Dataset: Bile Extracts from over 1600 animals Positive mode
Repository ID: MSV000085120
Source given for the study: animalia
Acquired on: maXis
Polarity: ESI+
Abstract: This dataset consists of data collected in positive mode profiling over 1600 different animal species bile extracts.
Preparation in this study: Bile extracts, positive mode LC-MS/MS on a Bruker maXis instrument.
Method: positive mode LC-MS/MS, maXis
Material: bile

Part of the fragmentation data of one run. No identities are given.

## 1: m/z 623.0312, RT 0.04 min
125.9925 -> 409 | 204.9745 -> 417 | 269.9369 -> 491 | 287.9474 -> 480 | 289.9440 -> 828 | 291.9373 -> 512 | 331.9521 -> 1288 | 333.9464 -> 334 | 351.9597 -> 809 | 353.9529 -> 588 | 373.9638 -> 598 | 391.9729 -> 407 | 393.9704 -> 2117 | 395.9655 -> 430 | 413.9810 -> 1483 | 415.9711 -> 1590 | 455.9863 -> 2075 | 457.9843 -> 664 | 475.9940 -> 2245 | 477.9903 -> 3346 | 478.9847 -> 487 | 540.0043 -> 10000 | 541.0054 -> 1468 | 542.0187 -> 331 | 558.0181 -> 3320 | 559.0146 -> 398 | 623.0311 -> 9230

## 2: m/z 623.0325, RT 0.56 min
125.9946 -> 483 | 204.9755 -> 395 | 269.9378 -> 536 | 287.9485 -> 415 | 289.9428 -> 876 | 290.9248 -> 411 | 292.9239 -> 438 | 311.9465 -> 422 | 329.9596 -> 546 | 331.9528 -> 1230 | 333.9518 -> 422 | 351.9629 -> 853 | 352.9435 -> 467 | 353.9475 -> 515 | 373.9637 -> 471 | 393.9692 -> 2219 | 395.9673 -> 588 | 413.9780 -> 1635 | 415.9754 -> 1325 | 455.9871 -> 2168 | 457.9861 -> 743 | 475.9933 -> 2461 | 477.9893 -> 4433 | 478.9900 -> 658 | 540.0057 -> 10000 | 541.0089 -> 1208 | 558.0170 -> 3483 | 623.0314 -> 9343

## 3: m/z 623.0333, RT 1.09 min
125.9926 -> 339 | 269.9403 -> 404 | 287.9500 -> 524 | 289.9427 -> 765 | 290.9305 -> 520 | 291.9418 -> 464 | 329.9629 -> 357 | 331.9548 -> 1618 | 333.9475 -> 333 | 351.9608 -> 774 | 353.9557 -> 485 | 393.9740 -> 2355 | 395.9686 -> 488 | 413.9792 -> 1111 | 415.9713 -> 1228 | 455.9887 -> 2043 | 457.9859 -> 692 | 475.9912 -> 2208 | 477.9153 -> 376 | 477.9880 -> 4456 | 478.9781 -> 474 | 539.8748 -> 331 | 540.0047 -> 10000 | 541.0062 -> 1207 | 542.0112 -> 358 | 558.0203 -> 3387 | 559.0137 -> 454 | 623.0315 -> 9726

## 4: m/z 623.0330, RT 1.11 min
267.9434 -> 346 | 287.9507 -> 336 | 289.9440 -> 517 | 290.9338 -> 472 | 292.9220 -> 368 | 309.9497 -> 420 | 329.9598 -> 449 | 331.9536 -> 1238 | 351.9595 -> 762 | 353.9547 -> 541 | 373.9613 -> 439 | 391.9730 -> 341 | 393.9684 -> 1999 | 395.9687 -> 354 | 413.9735 -> 1561 | 414.9596 -> 347 | 415.9724 -> 1498 | 455.9888 -> 1946 | 457.9863 -> 618 | 475.9940 -> 1815 | 477.9855 -> 3800 | 540.0059 -> 10000 | 541.0045 -> 1255 | 558.0181 -> 3333 | 559.0256 -> 373 | 623.0322 -> 9856

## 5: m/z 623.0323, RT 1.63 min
125.9921 -> 325 | 269.9364 -> 391 | 287.9467 -> 366 | 289.9425 -> 554 | 290.9269 -> 323 | 291.9383 -> 447 | 329.9543 -> 451 | 331.9538 -> 1079 | 351.9608 -> 879 | 352.9486 -> 364 | 353.9536 -> 480 | 373.9652 -> 528 | 391.9738 -> 367 | 393.9690 -> 2120 | 395.9681 -> 408 | 413.9775 -> 1480 | 415.9715 -> 1417 | 455.9843 -> 1651 | 457.9802 -> 519 | 475.9912 -> 2079 | 477.9887 -> 3679 | 478.9915 -> 759 | 540.0062 -> 9874 | 541.0103 -> 1190 | 558.0168 -> 3380 | 559.0190 -> 429 | 623.0326 -> 10000

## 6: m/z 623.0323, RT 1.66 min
204.9740 -> 339 | 269.9381 -> 513 | 287.9466 -> 514 | 289.9404 -> 574 | 290.9285 -> 412 | 291.9382 -> 373 | 292.9226 -> 343 | 329.9577 -> 400 | 331.9524 -> 1024 | 333.9423 -> 428 | 351.9594 -> 810 | 353.9544 -> 389 | 354.9353 -> 352 | 393.9720 -> 2175 | 395.9673 -> 443 | 413.9764 -> 1478 | 415.9694 -> 1589 | 416.9537 -> 363 | 455.9864 -> 1896 | 457.9815 -> 563 | 475.9949 -> 2086 | 477.9866 -> 3323 | 478.9780 -> 336 | 495.9938 -> 331 | 540.0049 -> 9447 | 541.0077 -> 1126 | 558.0181 -> 3051 | 623.0305 -> 10000

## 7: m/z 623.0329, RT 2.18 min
125.9930 -> 445 | 269.9424 -> 425 | 274.9320 -> 398 | 287.9471 -> 605 | 289.9448 -> 704 | 290.9293 -> 391 | 291.9427 -> 376 | 292.9251 -> 346 | 329.9580 -> 383 | 331.9512 -> 1218 | 333.9459 -> 456 | 351.9600 -> 1032 | 353.9557 -> 515 | 373.9631 -> 417 | 393.9688 -> 2116 | 395.9654 -> 419 | 413.9743 -> 1388 | 415.9731 -> 1437 | 455.9873 -> 1942 | 457.9828 -> 710 | 475.9918 -> 1989 | 477.9897 -> 3556 | 478.9888 -> 462 | 540.0068 -> 10000 | 541.0047 -> 1358 | 558.0172 -> 3135 | 559.0176 -> 349 | 623.0318 -> 8815

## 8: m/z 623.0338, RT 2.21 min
125.9940 -> 317 | 269.9333 -> 439 | 287.9483 -> 349 | 289.9413 -> 486 | 290.9258 -> 359 | 291.9382 -> 318 | 329.9608 -> 357 | 331.9532 -> 1190 | 333.9474 -> 355 | 351.9610 -> 772 | 352.9433 -> 389 | 353.9575 -> 390 | 373.9647 -> 357 | 393.9713 -> 1960 | 395.9616 -> 326 | 413.9788 -> 1380 | 415.9709 -> 1226 | 455.9873 -> 1741 | 457.9844 -> 570 | 475.9930 -> 2133 | 477.9886 -> 3458 | 478.9899 -> 473 | 540.0056 -> 10000 | 541.0101 -> 1183 | 558.0170 -> 3300 | 623.0319 -> 8708

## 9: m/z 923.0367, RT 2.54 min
301.0733 -> 10000 | 302.0538 -> 1021 | 302.0837 -> 1483 | 303.0732 -> 1027 | 454.8113 -> 456 | 515.4992 -> 469 | 644.0150 -> 755 | 789.9921 -> 463

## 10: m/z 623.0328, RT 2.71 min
125.9945 -> 377 | 204.9744 -> 403 | 269.9362 -> 459 | 287.9493 -> 516 | 289.9420 -> 648 | 290.9248 -> 449 | 292.9215 -> 456 | 309.9523 -> 430 | 329.9585 -> 473 | 331.9531 -> 1317 | 351.9602 -> 913 | 352.9427 -> 367 | 353.9530 -> 507 | 373.9647 -> 510 | 393.9692 -> 2280 | 395.9641 -> 470 | 413.9766 -> 1484 | 415.9704 -> 1542 | 455.9881 -> 2005 | 457.9797 -> 649 | 475.9940 -> 2432 | 477.9914 -> 3902 | 478.9838 -> 508 | 540.0047 -> 10000 | 541.0067 -> 1307 | 558.0168 -> 3525 | 559.0158 -> 456 | 623.0333 -> 9379

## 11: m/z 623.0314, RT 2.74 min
125.9925 -> 424 | 204.9763 -> 392 | 269.9348 -> 384 | 287.9478 -> 504 | 289.9421 -> 664 | 290.9326 -> 464 | 329.9575 -> 395 | 331.9547 -> 1212 | 333.9479 -> 566 | 351.9605 -> 1089 | 373.9629 -> 392 | 393.9701 -> 2540 | 395.9631 -> 396 | 413.9760 -> 1462 | 414.9673 -> 385 | 415.9694 -> 1379 | 416.9561 -> 390 | 455.9888 -> 1999 | 457.9848 -> 632 | 475.9149 -> 377 | 475.9902 -> 2393 | 477.9860 -> 3425 | 478.9844 -> 511 | 540.0064 -> 10000 | 541.0074 -> 1036 | 558.0178 -> 3331 | 559.0179 -> 448 | 623.0334 -> 9435

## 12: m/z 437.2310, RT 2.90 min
154.0414 -> 287 | 175.0871 -> 299 | 213.1120 -> 303 | 259.0923 -> 291 | 325.0002 -> 283 | 394.1750 -> 271 | 418.1420 -> 303 | 437.2335 -> 10000

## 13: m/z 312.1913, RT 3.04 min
97.0674 -> 593 | 101.0612 -> 663 | 102.0623 -> 873 | 105.0742 -> 694 | 107.0865 -> 2246 | 111.0662 -> 569 | 114.0488 -> 718 | 114.0677 -> 1381 | 121.1035 -> 1623 | 131.0918 -> 2356 | 140.0533 -> 959 | 142.0413 -> 600 | 149.0926 -> 3846 | 150.1060 -> 741 | 151.1027 -> 577 | 152.0844 -> 741 | 167.0877 -> 640 | 167.1136 -> 1061 | 197.1238 -> 757 | 199.0944 -> 600 | 199.1311 -> 1396 | 209.1135 -> 1037 | 252.1374 -> 780 | 254.1467 -> 1045 | 262.1507 -> 1825 | 280.1106 -> 733 | 280.1665 -> 10000 | 281.1672 -> 1139

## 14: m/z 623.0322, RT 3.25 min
125.9912 -> 481 | 204.9773 -> 389 | 269.9379 -> 460 | 274.9344 -> 422 | 287.9485 -> 565 | 289.9446 -> 698 | 292.9235 -> 432 | 309.9529 -> 413 | 311.9417 -> 465 | 329.9610 -> 428 | 331.9532 -> 1371 | 351.9590 -> 933 | 352.9469 -> 377 | 393.9695 -> 2555 | 395.9645 -> 667 | 413.9766 -> 1622 | 415.9689 -> 1628 | 455.9894 -> 1703 | 457.9767 -> 776 | 475.9914 -> 2086 | 476.9940 -> 399 | 477.9903 -> 3954 | 478.9879 -> 414 | 540.0070 -> 10000 | 541.0115 -> 947 | 558.0146 -> 3211 | 559.0237 -> 423 | 623.0313 -> 9445

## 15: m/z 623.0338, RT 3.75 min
125.9907 -> 319 | 245.9390 -> 342 | 247.9324 -> 326 | 269.9355 -> 463 | 274.9330 -> 371 | 287.9487 -> 472 | 289.9440 -> 439 | 291.9392 -> 480 | 311.9455 -> 324 | 331.9547 -> 1187 | 333.9494 -> 396 | 351.9567 -> 697 | 352.9427 -> 325 | 353.9565 -> 420 | 373.9681 -> 446 | 393.9681 -> 2189 | 395.9628 -> 412 | 413.9778 -> 1344 | 415.9739 -> 1480 | 455.9863 -> 1662 | 457.9816 -> 588 | 475.9947 -> 2293 | 477.9898 -> 3852 | 478.9866 -> 466 | 540.0045 -> 10000 | 541.0066 -> 1106 | 558.0167 -> 3031 | 623.0324 -> 9237

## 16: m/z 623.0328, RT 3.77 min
125.9930 -> 523 | 245.9407 -> 394 | 287.9448 -> 472 | 289.9419 -> 831 | 290.9279 -> 496 | 291.9392 -> 449 | 292.9229 -> 411 | 329.9539 -> 534 | 331.9525 -> 1267 | 351.9573 -> 847 | 352.9466 -> 475 | 353.9554 -> 466 | 373.9608 -> 418 | 393.9694 -> 2254 | 395.9697 -> 401 | 413.9744 -> 1401 | 415.9734 -> 1402 | 455.9873 -> 2003 | 457.9820 -> 696 | 475.9918 -> 2247 | 477.9904 -> 4035 | 478.9922 -> 531 | 495.9987 -> 423 | 540.0070 -> 10000 | 541.0069 -> 1025 | 558.0182 -> 3408 | 559.0192 -> 494 | 623.0303 -> 8706

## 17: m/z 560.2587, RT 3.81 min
109.1067 -> 348 | 131.0780 -> 229 | 159.1182 -> 338 | 161.1319 -> 256 | 175.1478 -> 240 | 211.1462 -> 290 | 213.1647 -> 310 | 235.1371 -> 229 | 242.0101 -> 287 | 269.1328 -> 338 | 320.2578 -> 250 | 337.2496 -> 459 | 339.2265 -> 256 | 462.2654 -> 236 | 522.2321 -> 472 | 524.2390 -> 867 | 558.2255 -> 338 | 560.2618 -> 10000

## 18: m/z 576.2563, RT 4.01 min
107.0941 -> 731 | 126.0218 -> 2063 | 159.1165 -> 1161 | 160.1189 -> 601 | 181.1028 -> 577 | 185.1209 -> 585 | 199.1602 -> 723 | 208.0655 -> 764 | 211.1528 -> 585 | 215.1689 -> 577 | 227.1260 -> 771 | 227.1432 -> 869 | 228.1494 -> 1121 | 272.1329 -> 617 | 279.2004 -> 658 | 335.2332 -> 1292 | 353.2219 -> 739 | 353.2490 -> 959 | 354.2629 -> 747 | 439.3640 -> 617 | 462.2503 -> 1186 | 464.2593 -> 609 | 464.2970 -> 690 | 478.2611 -> 1064 | 479.2618 -> 739 | 536.2505 -> 617 | 546.2274 -> 771 | 576.2607 -> 10000

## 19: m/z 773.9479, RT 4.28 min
126.0243 -> 178 | 208.0617 -> 154 | 227.1446 -> 224 | 319.2414 -> 384 | 337.2513 -> 1931 | 338.2550 -> 523 | 352.1607 -> 138 | 462.2661 -> 10000 | 463.2693 -> 2871 | 464.2691 -> 883 | 465.2669 -> 178 | 480.2768 -> 5894 | 481.2795 -> 1980 | 482.2776 -> 603 | 483.2794 -> 112 | 498.2874 -> 2808 | 499.2905 -> 898 | 500.2911 -> 268 | 516.2969 -> 1016 | 517.3032 -> 259

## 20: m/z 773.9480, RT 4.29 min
126.0227 -> 252 | 208.0631 -> 185 | 209.1335 -> 154 | 227.1436 -> 237 | 319.2412 -> 421 | 320.2449 -> 112 | 337.2517 -> 2290 | 338.2562 -> 594 | 352.1557 -> 121 | 366.1703 -> 115 | 368.1850 -> 111 | 462.2657 -> 10000 | 463.2690 -> 3108 | 464.2690 -> 1025 | 465.2702 -> 169 | 480.2769 -> 5972 | 481.2807 -> 1964 | 482.2818 -> 588 | 483.2759 -> 105 | 498.2885 -> 2744 | 499.2938 -> 851 | 500.2880 -> 321 | 516.2977 -> 930 | 517.2993 -> 268 | 518.3000 -> 115

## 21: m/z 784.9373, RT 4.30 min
126.0204 -> 342 | 208.0663 -> 300 | 319.2350 -> 395 | 337.2499 -> 2489 | 338.2526 -> 820 | 395.2591 -> 327 | 413.2673 -> 576 | 462.1645 -> 533 | 462.2656 -> 9009 | 463.2681 -> 2502 | 464.2752 -> 827 | 465.2591 -> 372 | 480.1641 -> 308 | 480.2754 -> 5615 | 481.2775 -> 1388 | 482.2769 -> 537 | 484.2426 -> 406 | 498.2884 -> 2886 | 499.2917 -> 700 | 502.2635 -> 996 | 503.2589 -> 398 | 516.2934 -> 591 | 520.2666 -> 2184 | 521.2797 -> 678 | 538.2805 -> 10000 | 539.2827 -> 3411 | 540.2395 -> 414 | 540.2859 -> 637

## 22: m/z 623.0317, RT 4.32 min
204.9732 -> 366 | 269.9373 -> 638 | 287.9485 -> 441 | 289.9419 -> 738 | 290.9238 -> 459 | 291.9356 -> 446 | 311.9498 -> 407 | 329.9576 -> 496 | 331.9528 -> 1246 | 333.9521 -> 448 | 351.9604 -> 913 | 352.9433 -> 366 | 353.9546 -> 575 | 373.9617 -> 429 | 393.9708 -> 2541 | 395.9661 -> 447 | 413.9771 -> 1410 | 415.9720 -> 1404 | 455.9853 -> 1948 | 457.9826 -> 596 | 475.9926 -> 2490 | 477.9886 -> 4265 | 478.9711 -> 412 | 540.0059 -> 10000 | 541.0109 -> 1211 | 558.0171 -> 3258 | 559.0238 -> 451 | 623.0323 -> 9171

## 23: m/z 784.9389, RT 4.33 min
184.0694 -> 385 | 319.2305 -> 424 | 337.2475 -> 2472 | 395.2587 -> 748 | 413.2791 -> 485 | 462.2658 -> 7925 | 463.2005 -> 549 | 463.2729 -> 2130 | 464.2719 -> 769 | 465.2694 -> 436 | 480.1975 -> 439 | 480.2750 -> 3894 | 481.2756 -> 1996 | 482.2817 -> 583 | 498.2914 -> 2983 | 499.2815 -> 592 | 500.2933 -> 412 | 502.2637 -> 1132 | 516.2981 -> 1031 | 517.2705 -> 406 | 520.2723 -> 3257 | 521.2813 -> 717 | 538.1564 -> 497 | 538.1961 -> 708 | 538.2818 -> 10000 | 539.2798 -> 3503 | 540.2495 -> 409 | 540.2803 -> 601

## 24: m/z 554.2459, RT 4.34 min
126.0241 -> 148 | 147.9783 -> 116 | 148.0061 -> 330 | 184.0693 -> 167 | 197.1223 -> 131 | 225.1245 -> 125 | 226.1677 -> 125 | 241.9971 -> 130 | 337.2676 -> 147 | 373.0360 -> 115 | 395.2522 -> 214 | 412.2936 -> 115 | 413.2488 -> 113 | 484.2451 -> 179 | 500.2122 -> 391 | 501.2107 -> 124 | 502.1944 -> 115 | 502.2306 -> 214 | 517.2752 -> 119 | 518.2241 -> 408 | 520.2292 -> 244 | 523.3160 -> 121 | 536.2407 -> 1758 | 537.2126 -> 232 | 537.2515 -> 495 | 538.2131 -> 156 | 541.2451 -> 156 | 554.2461 -> 10000

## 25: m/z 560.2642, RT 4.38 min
105.0730 -> 300 | 137.0748 -> 171 | 142.1197 -> 202 | 163.1432 -> 173 | 175.0999 -> 190 | 193.0888 -> 197 | 218.1526 -> 185 | 248.1597 -> 205 | 399.1995 -> 163 | 421.2099 -> 175 | 501.2989 -> 195 | 521.3062 -> 163 | 522.2435 -> 166 | 536.1506 -> 171 | 536.2385 -> 195 | 542.2228 -> 195 | 554.2010 -> 227 | 557.2453 -> 256 | 558.2246 -> 217 | 558.2576 -> 280 | 560.2621 -> 10000

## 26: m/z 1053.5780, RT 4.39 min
386.8760 -> 339 | 413.2477 -> 402 | 413.2716 -> 848 | 414.2578 -> 428 | 462.2217 -> 393 | 462.2624 -> 1294 | 463.2838 -> 598 | 464.2779 -> 611 | 480.2382 -> 388 | 480.2773 -> 1245 | 498.2450 -> 375 | 498.2672 -> 607 | 498.3115 -> 714 | 499.2358 -> 486 | 502.2654 -> 884 | 503.2640 -> 339 | 516.2809 -> 344 | 520.1589 -> 361 | 520.2664 -> 2793 | 536.2591 -> 473 | 538.1321 -> 415 | 538.2784 -> 10000 | 539.2815 -> 2598 | 540.2465 -> 558 | 540.2906 -> 803 | 560.1778 -> 366 | 560.2663 -> 1517 | 1032.4839 -> 388

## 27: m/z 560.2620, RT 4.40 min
98.9821 -> 238 | 127.0141 -> 231 | 149.1384 -> 355 | 153.0716 -> 358 | 154.0825 -> 234 | 173.0989 -> 283 | 190.1162 -> 255 | 197.1204 -> 255 | 202.0788 -> 238 | 220.1539 -> 248 | 253.1256 -> 269 | 270.1888 -> 265 | 328.1603 -> 255 | 337.2532 -> 534 | 356.1834 -> 245 | 406.1809 -> 279 | 422.0927 -> 262 | 464.2805 -> 279 | 474.3019 -> 241 | 500.2081 -> 296 | 554.2161 -> 231 | 558.2519 -> 531 | 560.2599 -> 10000

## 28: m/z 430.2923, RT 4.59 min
121.0688 -> 5919 | 121.1044 -> 10000 | 136.0574 -> 6736 | 143.0874 -> 5034 | 164.0216 -> 4831 | 190.1383 -> 4557 | 195.0308 -> 4557 | 211.1469 -> 5104 | 428.2502 -> 5034

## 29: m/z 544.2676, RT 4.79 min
109.0983 -> 176 | 148.0119 -> 280 | 187.1509 -> 247 | 204.0762 -> 190 | 321.2627 -> 338 | 339.2772 -> 275 | 508.2473 -> 216 | 518.1879 -> 167 | 526.2524 -> 503 | 527.2819 -> 294 | 538.2384 -> 157 | 539.2554 -> 207 | 542.2440 -> 179 | 544.2692 -> 10000

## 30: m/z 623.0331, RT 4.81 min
125.9947 -> 586 | 287.9465 -> 526 | 289.9402 -> 771 | 290.9286 -> 473 | 291.9380 -> 393 | 309.9514 -> 339 | 329.9517 -> 483 | 331.9518 -> 1179 | 336.9404 -> 330 | 351.9589 -> 684 | 353.9565 -> 441 | 354.9395 -> 326 | 373.9617 -> 378 | 391.9757 -> 417 | 393.9695 -> 2165 | 395.9622 -> 526 | 413.9718 -> 1214 | 415.9728 -> 1456 | 455.9889 -> 1958 | 457.9833 -> 513 | 475.9936 -> 2933 | 477.9857 -> 3639 | 478.9916 -> 489 | 540.0043 -> 10000 | 541.0084 -> 1192 | 558.0184 -> 3371 | 559.0215 -> 421 | 623.0323 -> 8411

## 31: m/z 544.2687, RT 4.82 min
109.1046 -> 375 | 148.0107 -> 758 | 175.1333 -> 366 | 259.0059 -> 396 | 339.2690 -> 379 | 374.1772 -> 292 | 455.9507 -> 305 | 475.3444 -> 292 | 491.3043 -> 340 | 501.2661 -> 457 | 517.2161 -> 305 | 526.2610 -> 296 | 541.2654 -> 540 | 542.2362 -> 911 | 544.2737 -> 10000

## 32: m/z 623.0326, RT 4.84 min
125.9934 -> 388 | 269.9402 -> 453 | 274.9349 -> 358 | 287.9475 -> 420 | 289.9408 -> 785 | 290.9306 -> 488 | 291.9376 -> 356 | 311.9485 -> 379 | 329.9583 -> 529 | 331.9521 -> 1350 | 333.9497 -> 551 | 351.9586 -> 882 | 353.9573 -> 466 | 373.9624 -> 514 | 393.9710 -> 2445 | 395.9669 -> 484 | 413.9763 -> 1460 | 415.9732 -> 1484 | 455.9881 -> 2132 | 457.9832 -> 826 | 475.9937 -> 2263 | 477.9906 -> 4301 | 478.9836 -> 483 | 540.0070 -> 10000 | 541.0090 -> 1117 | 558.0138 -> 3449 | 559.0237 -> 398 | 623.0327 -> 8397

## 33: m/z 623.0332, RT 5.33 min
247.9315 -> 329 | 267.9428 -> 370 | 269.9400 -> 450 | 287.9463 -> 553 | 289.9394 -> 735 | 290.9293 -> 540 | 291.9420 -> 448 | 292.9206 -> 331 | 329.9586 -> 386 | 331.9594 -> 1085 | 351.9564 -> 1162 | 353.9521 -> 564 | 373.9660 -> 505 | 391.9713 -> 438 | 393.9690 -> 1647 | 395.9597 -> 494 | 413.9726 -> 1448 | 414.9593 -> 327 | 415.9711 -> 1195 | 455.9863 -> 2286 | 457.9824 -> 653 | 475.9926 -> 2214 | 477.9906 -> 3843 | 478.9855 -> 421 | 540.0064 -> 10000 | 541.0068 -> 957 | 558.0179 -> 2708 | 623.0326 -> 7767

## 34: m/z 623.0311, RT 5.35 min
125.9936 -> 371 | 204.9759 -> 410 | 245.9369 -> 438 | 269.9410 -> 395 | 287.9527 -> 392 | 289.9458 -> 670 | 290.9287 -> 476 | 309.9515 -> 419 | 329.9607 -> 465 | 331.9548 -> 1363 | 333.9528 -> 542 | 349.9651 -> 410 | 351.9587 -> 863 | 373.9632 -> 478 | 391.9712 -> 391 | 393.9703 -> 2090 | 395.9670 -> 623 | 413.9792 -> 1410 | 415.9683 -> 1207 | 455.9868 -> 2274 | 457.9851 -> 678 | 475.9974 -> 2456 | 477.9886 -> 4173 | 478.9789 -> 395 | 540.0061 -> 10000 | 541.0107 -> 1344 | 558.0170 -> 3357 | 623.0328 -> 9156

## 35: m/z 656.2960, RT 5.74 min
170.1094 -> 611 | 176.0362 -> 555 | 182.0350 -> 690 | 227.1653 -> 531 | 244.9788 -> 587 | 331.9560 -> 555 | 337.2458 -> 650 | 339.1881 -> 2927 | 340.1786 -> 571 | 349.0371 -> 587 | 381.2162 -> 809 | 395.1602 -> 1840 | 396.1642 -> 1055 | 570.2292 -> 634 | 572.1989 -> 634 | 656.2906 -> 10000

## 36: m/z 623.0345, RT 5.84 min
247.9319 -> 391 | 269.9424 -> 626 | 287.9509 -> 577 | 289.9425 -> 578 | 290.9242 -> 528 | 291.9389 -> 746 | 292.9249 -> 494 | 309.9520 -> 428 | 329.9582 -> 583 | 331.9515 -> 1490 | 333.9512 -> 566 | 351.9620 -> 1132 | 353.9583 -> 840 | 373.9508 -> 373 | 393.9698 -> 2957 | 395.9644 -> 562 | 413.9769 -> 1473 | 415.9704 -> 1644 | 455.9876 -> 2491 | 457.9800 -> 700 | 475.9941 -> 2631 | 477.9866 -> 3921 | 478.9934 -> 491 | 540.0076 -> 10000 | 541.0071 -> 1361 | 558.0143 -> 3370 | 559.0265 -> 662 | 623.0355 -> 8951

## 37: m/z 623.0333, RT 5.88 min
125.9918 -> 526 | 204.9721 -> 462 | 269.9380 -> 549 | 287.9429 -> 502 | 289.9463 -> 813 | 290.9295 -> 677 | 329.9590 -> 486 | 331.9563 -> 864 | 333.9520 -> 520 | 351.9627 -> 854 | 352.9396 -> 476 | 353.9492 -> 583 | 373.9669 -> 466 | 391.9738 -> 590 | 393.9672 -> 1899 | 411.9784 -> 522 | 413.9755 -> 1948 | 415.9744 -> 2122 | 455.9863 -> 2128 | 457.9807 -> 1100 | 475.9931 -> 2168 | 477.9879 -> 4280 | 478.9925 -> 784 | 494.0056 -> 522 | 540.0049 -> 10000 | 541.0112 -> 1341 | 558.0179 -> 3431 | 623.0309 -> 9115

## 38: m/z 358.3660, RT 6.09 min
106.0884 -> 746 | 131.0905 -> 284 | 147.1191 -> 276 | 174.1078 -> 381 | 279.2107 -> 300 | 314.3443 -> 337 | 315.2948 -> 280 | 340.3570 -> 1517 | 341.3461 -> 540 | 358.3633 -> 10000

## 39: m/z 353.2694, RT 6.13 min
95.0834 -> 219 | 98.9884 -> 380 | 104.1064 -> 219 | 108.0868 -> 196 | 119.0440 -> 199 | 124.9984 -> 1222 | 153.1211 -> 199 | 174.0497 -> 231 | 184.0738 -> 10000 | 184.1169 -> 222 | 185.0763 -> 962 | 239.0238 -> 210 | 256.2733 -> 433 | 262.2421 -> 365 | 264.1595 -> 231 | 264.2696 -> 5981 | 265.2749 -> 781

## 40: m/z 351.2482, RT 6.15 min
108.0694 -> 168 | 125.0018 -> 1208 | 149.1324 -> 197 | 173.1020 -> 224 | 184.0035 -> 168 | 184.0746 -> 10000 | 185.0809 -> 360 | 236.2020 -> 187 | 258.2731 -> 224 | 264.2659 -> 4788 | 265.2518 -> 484 | 266.2428 -> 236 | 267.2749 -> 204

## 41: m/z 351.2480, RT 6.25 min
96.0819 -> 178 | 98.9760 -> 301 | 124.9500 -> 180 | 124.9998 -> 1335 | 125.0253 -> 175 | 143.0055 -> 201 | 184.0749 -> 10000 | 185.0783 -> 735 | 226.9859 -> 212 | 246.1255 -> 196 | 256.2596 -> 248 | 264.2687 -> 4678 | 265.2723 -> 1006 | 266.2255 -> 180 | 349.2298 -> 201

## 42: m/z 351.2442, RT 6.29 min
96.0877 -> 188 | 97.1050 -> 363 | 98.9847 -> 248 | 125.0024 -> 892 | 143.0112 -> 172 | 149.1374 -> 169 | 151.1426 -> 172 | 184.0750 -> 10000 | 185.0535 -> 310 | 185.0788 -> 692 | 186.0790 -> 169 | 222.1904 -> 165 | 239.2462 -> 179 | 256.2617 -> 375 | 264.2671 -> 6152 | 265.2758 -> 1097 | 351.2495 -> 305

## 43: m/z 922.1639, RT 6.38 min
184.0744 -> 721 | 209.0826 -> 541 | 298.9673 -> 563 | 301.0331 -> 638 | 301.0636 -> 533 | 301.1400 -> 10000 | 302.1439 -> 1322 | 309.2061 -> 533 | 462.2717 -> 579 | 482.8206 -> 556 | 542.4742 -> 638 | 543.5049 -> 909 | 644.0109 -> 834 | 666.4596 -> 699 | 666.4919 -> 954 | 667.4907 -> 526 | 725.5273 -> 864 | 726.5607 -> 759 | 739.0176 -> 571 | 789.9700 -> 518

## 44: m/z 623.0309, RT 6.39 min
168.0060 -> 427 | 248.9856 -> 419 | 267.9414 -> 474 | 269.9363 -> 463 | 287.9483 -> 435 | 289.9396 -> 888 | 291.9401 -> 488 | 329.9621 -> 602 | 331.9530 -> 1379 | 333.9509 -> 568 | 349.9664 -> 431 | 351.9497 -> 826 | 353.9604 -> 501 | 391.9721 -> 480 | 393.9690 -> 2624 | 395.9670 -> 492 | 413.9734 -> 1148 | 415.9749 -> 1432 | 416.9565 -> 508 | 455.9897 -> 2437 | 457.9837 -> 824 | 475.9905 -> 3068 | 477.9908 -> 3375 | 478.9863 -> 567 | 540.0071 -> 10000 | 541.0057 -> 1380 | 558.0167 -> 3896 | 623.0306 -> 9269

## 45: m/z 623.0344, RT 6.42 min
125.9929 -> 544 | 168.0039 -> 493 | 204.9731 -> 535 | 269.9419 -> 673 | 274.9320 -> 432 | 287.9504 -> 497 | 289.9395 -> 836 | 290.9264 -> 512 | 329.9579 -> 577 | 331.9505 -> 1407 | 351.9537 -> 726 | 353.9567 -> 424 | 393.9728 -> 2481 | 395.9693 -> 497 | 413.9715 -> 1944 | 415.9671 -> 1618 | 455.9796 -> 1761 | 456.9964 -> 439 | 457.9721 -> 422 | 475.9956 -> 2147 | 477.9872 -> 4457 | 478.9829 -> 427 | 539.8867 -> 540 | 540.0063 -> 10000 | 541.0068 -> 1102 | 558.0192 -> 3842 | 559.0149 -> 451 | 623.0303 -> 8710

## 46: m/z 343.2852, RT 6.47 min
109.1051 -> 351 | 124.9987 -> 719 | 140.0730 -> 271 | 151.0711 -> 271 | 165.1294 -> 275 | 166.0704 -> 376 | 171.0472 -> 279 | 179.1787 -> 295 | 184.0727 -> 10000 | 185.0770 -> 679 | 185.1366 -> 295 | 186.0727 -> 323 | 250.2480 -> 384 | 253.1953 -> 279 | 255.2179 -> 283 | 256.2606 -> 388 | 262.2533 -> 275 | 264.2002 -> 380 | 264.2683 -> 4692 | 265.2745 -> 1054 | 279.2354 -> 271 | 301.1205 -> 594 | 301.2187 -> 501 | 323.2184 -> 359 | 327.0875 -> 654 | 341.1765 -> 331 | 341.2042 -> 517

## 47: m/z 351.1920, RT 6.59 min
95.0836 -> 191 | 96.0832 -> 227 | 98.9873 -> 150 | 107.0899 -> 219 | 109.0652 -> 204 | 110.1024 -> 171 | 122.1078 -> 250 | 124.9996 -> 1510 | 135.1059 -> 162 | 143.0036 -> 150 | 184.0744 -> 10000 | 185.0718 -> 583 | 196.1050 -> 139 | 256.2655 -> 374 | 262.2397 -> 220 | 264.2675 -> 6143 | 265.2314 -> 287 | 265.2745 -> 1311 | 266.2774 -> 214 | 292.0852 -> 166 | 349.2268 -> 354

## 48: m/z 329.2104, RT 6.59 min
95.0878 -> 587 | 107.0882 -> 399 | 114.0573 -> 559 | 145.0662 -> 621 | 152.0644 -> 388 | 154.0761 -> 433 | 157.0673 -> 393 | 171.0814 -> 1949 | 172.0808 -> 416 | 185.1140 -> 382 | 186.1441 -> 405 | 187.1118 -> 10000 | 188.1143 -> 2126 | 199.1082 -> 662 | 201.1194 -> 468 | 213.1286 -> 2988 | 227.1432 -> 1055 | 228.1530 -> 462 | 230.1056 -> 405 | 251.0324 -> 690 | 252.0559 -> 382 | 267.1706 -> 565 | 327.0438 -> 479 | 327.0932 -> 502

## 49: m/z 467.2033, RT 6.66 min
125.9407 -> 140 | 126.9447 -> 200 | 132.9909 -> 564 | 160.9898 -> 172 | 178.9489 -> 204 | 196.9470 -> 208 | 198.9029 -> 212 | 198.9650 -> 10000 | 199.9706 -> 310 | 216.9563 -> 188 | 224.9216 -> 174 | 224.9446 -> 372 | 242.9549 -> 4390 | 243.9550 -> 336 | 244.9482 -> 274 | 307.2813 -> 166 | 311.0865 -> 4578 | 312.0318 -> 160 | 312.0954 -> 294 | 313.0858 -> 408 | 329.1099 -> 200 | 352.1157 -> 144 | 355.0757 -> 4907 | 356.0840 -> 613 | 357.0813 -> 300 | 373.0826 -> 146 | 393.1931 -> 156 | 467.2008 -> 3301

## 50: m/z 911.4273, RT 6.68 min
135.1228 -> 398 | 178.1226 -> 286 | 184.0822 -> 543 | 269.1148 -> 338 | 311.0802 -> 402 | 355.0570 -> 718 | 356.0749 -> 342 | 367.0033 -> 295 | 457.1452 -> 372 | 464.2878 -> 286 | 467.1221 -> 996 | 467.2001 -> 10000 | 468.2136 -> 3203 | 469.2005 -> 1158 | 577.2343 -> 321 | 666.4875 -> 346 | 712.3807 -> 299 | 725.5309 -> 286 | 725.5693 -> 410 | 727.5406 -> 291 | 777.5044 -> 321

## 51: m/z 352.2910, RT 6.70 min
98.0674 -> 126 | 125.0001 -> 518 | 149.0237 -> 145 | 184.0744 -> 10000 | 185.0781 -> 621 | 186.0772 -> 182 | 256.2692 -> 370 | 264.2673 -> 5083 | 265.2705 -> 1011 | 266.2730 -> 108
